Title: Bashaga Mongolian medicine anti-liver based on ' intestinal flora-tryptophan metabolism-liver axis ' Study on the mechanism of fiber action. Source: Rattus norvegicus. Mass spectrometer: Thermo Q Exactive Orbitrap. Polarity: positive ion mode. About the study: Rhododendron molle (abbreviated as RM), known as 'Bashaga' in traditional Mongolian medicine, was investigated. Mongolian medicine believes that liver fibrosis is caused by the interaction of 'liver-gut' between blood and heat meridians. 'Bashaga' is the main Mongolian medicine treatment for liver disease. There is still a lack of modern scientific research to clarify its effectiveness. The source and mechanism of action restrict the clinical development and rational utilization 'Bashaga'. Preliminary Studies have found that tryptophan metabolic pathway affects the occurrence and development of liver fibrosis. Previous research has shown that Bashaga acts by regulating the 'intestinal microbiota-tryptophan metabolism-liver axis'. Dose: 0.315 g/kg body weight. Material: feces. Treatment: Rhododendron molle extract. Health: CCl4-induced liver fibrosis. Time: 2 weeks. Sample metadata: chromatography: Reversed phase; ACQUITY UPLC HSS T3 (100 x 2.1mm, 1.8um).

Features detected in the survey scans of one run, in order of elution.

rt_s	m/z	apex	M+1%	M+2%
693	215.1792	5.9e5	-	-
693	205.1951	5.8e5	-	-
693	163.1481	5.8e5	-	-
693	231.2108	5.5e5	-	-
693	109.1016	5.2e5	-	-
693	245.2257	4.9e5	-	-
693	147.1169	4.5e5	-	-
693	161.1324	4.1e5	-	-
693	497.3234	3.8e5	-	-
693	638.5346	3.4e5	-	-
695	400.3784	8.2e5	-	-
695	604.5270	4.8e5	-	-
695	228.1959	2.8e5	-	-
695	296.1492	2.7e5	-	-
695	261.2212	2.3e5	-	-
695	200.2674	2.2e5	-	-
697	430.3309	2.6e6	27	-
697	165.0911	1.9e6	-	-
697	556.5298	1.8e6	43	-
697	613.4434	1.6e6	52	-
697	578.5114	1.6e6	45	-
697	395.2202	8.8e5	-	-
697	912.6242	6.5e5	-	-
697	611.4641	4.6e5	-	-
697	507.2311	3.9e5	-	-
697	573.4500	3.3e5	-	-
697	399.2123	3.1e5	-	-
697	333.2786	3.1e5	-	-
697	440.2856	2.7e5	-	-
697	216.2323	2.4e5	-	-
697	643.4535	2.3e5	-	-
697	417.3359	2.3e5	-	-
697	326.1961	2.1e5	-	-
697	403.2456	2.1e5	-	-
697	568.5652	2.0e5	-	-
699	130.1541	7.3e5	-	-
699	455.3135	4.7e5	-	-
699	418.3437	4.5e5	-	-
699	336.3259	3.3e5	-	-
699	661.4636	3.0e5	-	-
699	426.3812	2.9e5	-	-
699	465.3333	2.8e5	-	-
699	471.2992	2.6e5	-	-
699	409.3825	2.4e5	-	-
699	554.5138	2.2e5	-	-
699	174.1278	2.1e5	-	-
699	543.2910	2.1e5	-	-
699	421.1943	2.0e5	-	-
699	441.2308	2.0e5	-	-
699	663.3557	1.8e5	-	-
702	354.3364	1.1e6	-	-
702	647.4855	7.8e5	-	-
702	513.3372	3.6e5	-	-
702	125.0711	2.0e5	-	-
704	421.3674	2.5e6	-	-
704	585.4257	2.3e5	-	-
706	384.3469	1.2e6	-	-
706	443.3883	5.2e5	-	-
706	110.5221	4.6e5	-	-
706	600.4154	2.3e5	-	-
708	589.4250	2.4e6	40	-
708	219.1742	1.3e6	-	-
708	391.3355	1.2e6	-	-
708	177.1637	1.1e6	-	-
708	425.3776	1.0e6	-	-
708	440.3258	9.4e5	-	-
708	419.3514	9.2e5	-	-
708	624.4613	4.6e5	-	-
708	197.0812	4.6e5	-	-
708	187.1482	4.4e5	-	-
708	205.1587	3.8e5	-	-
708	607.4906	3.7e5	-	-
708	612.4671	3.5e5	-	-
708	200.2176	2.7e5	-	-
708	467.3499	2.5e5	-	-
708	147.1168	2.0e5	-	-
710	453.3337	2.6e6	35	-
710	479.3496	2.5e6	33	-
710	313.2523	1.6e6	-	-
710	259.2055	1.3e6	-	-
710	469.3287	1.2e6	36	-
710	591.4593	1.1e6	-	-
710	429.3363	1.1e6	-	-
710	584.3581	7.5e5	-	-
710	589.3130	7.2e5	-	-
710	327.2681	6.8e5	-	-
710	587.4088	6.5e5	46	-
710	723.5371	6.4e5	50	-
710	681.5167	6.2e5	-	-
710	592.5271	5.8e5	-	-
710	455.3132	4.5e5	-	-
710	597.4493	4.3e5	-	-
710	201.1638	3.9e5	-	-
710	541.3864	3.1e5	-	-
710	442.3009	3.1e5	-	-
710	205.1951	2.6e5	-	-
710	437.3030	2.4e5	-	-
710	423.3238	2.3e5	-	-
710	217.1589	2.1e5	-	-
710	433.3308	2.0e5	-	-
